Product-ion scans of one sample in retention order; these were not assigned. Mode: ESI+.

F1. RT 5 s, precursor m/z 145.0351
{"peaks": [[122.019,100],[84.960,15],[121.966,11],[97.007,9]]}

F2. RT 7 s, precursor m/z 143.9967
{"peaks": [[84.960,100],[122.019,59],[102.970,21],[120.023,20],[97.007,10],[121.966,10],[120.980,3],[56.965,2],[71.952,2]]}

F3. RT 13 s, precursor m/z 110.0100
{"peaks": [[105.003,100],[100.024,58],[86.993,48],[68.982,25],[82.014,13],[106.004,8],[101.025,5],[87.993,3]]}

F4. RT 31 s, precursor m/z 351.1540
{"peaks": [[351.156,100],[333.144,55],[84.081,7],[70.066,7],[247.184,6]]}

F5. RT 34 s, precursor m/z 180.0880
{"peaks": [[180.088,100],[134.096,4],[162.055,4],[80.050,4],[137.060,3],[110.035,3],[64.046,2],[52.015,2]]}

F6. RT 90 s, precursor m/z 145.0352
{"peaks": [[122.019,100],[84.960,14],[97.008,10],[121.966,9],[102.970,2]]}

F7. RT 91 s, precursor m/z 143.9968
{"peaks": [[84.960,100],[122.019,71],[120.024,26],[102.970,18],[97.008,13],[120.981,8],[121.966,7],[117.070,3]]}

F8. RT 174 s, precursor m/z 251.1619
{"peaks": [[251.161,100],[150.128,26],[101.060,9],[166.174,6]]}

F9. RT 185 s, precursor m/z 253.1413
{"peaks": [[253.141,100],[206.154,12],[234.150,8],[160.003,8],[150.989,7],[130.898,7]]}

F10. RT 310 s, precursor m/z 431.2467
{"peaks": [[431.247,100],[413.237,32],[395.223,8],[323.910,7],[387.017,7],[120.007,7]]}

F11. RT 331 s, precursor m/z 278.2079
{"peaks": [[80.948,100],[278.209,43],[90.976,10],[67.055,9],[132.105,8],[57.033,6],[71.105,5]]}

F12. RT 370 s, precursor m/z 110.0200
{"peaks": [[87.004,100],[96.009,11],[77.999,10],[67.054,7],[72.937,4],[90.948,3]]}

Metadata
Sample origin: Rattus
MS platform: Q Exactive
Preparation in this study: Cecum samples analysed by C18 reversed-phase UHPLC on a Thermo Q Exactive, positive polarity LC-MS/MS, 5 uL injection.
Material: cecum
Method: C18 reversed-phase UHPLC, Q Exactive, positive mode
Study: SEED - Rat Cecum
Tags: SEED, CMI, rat, cecum
Accession: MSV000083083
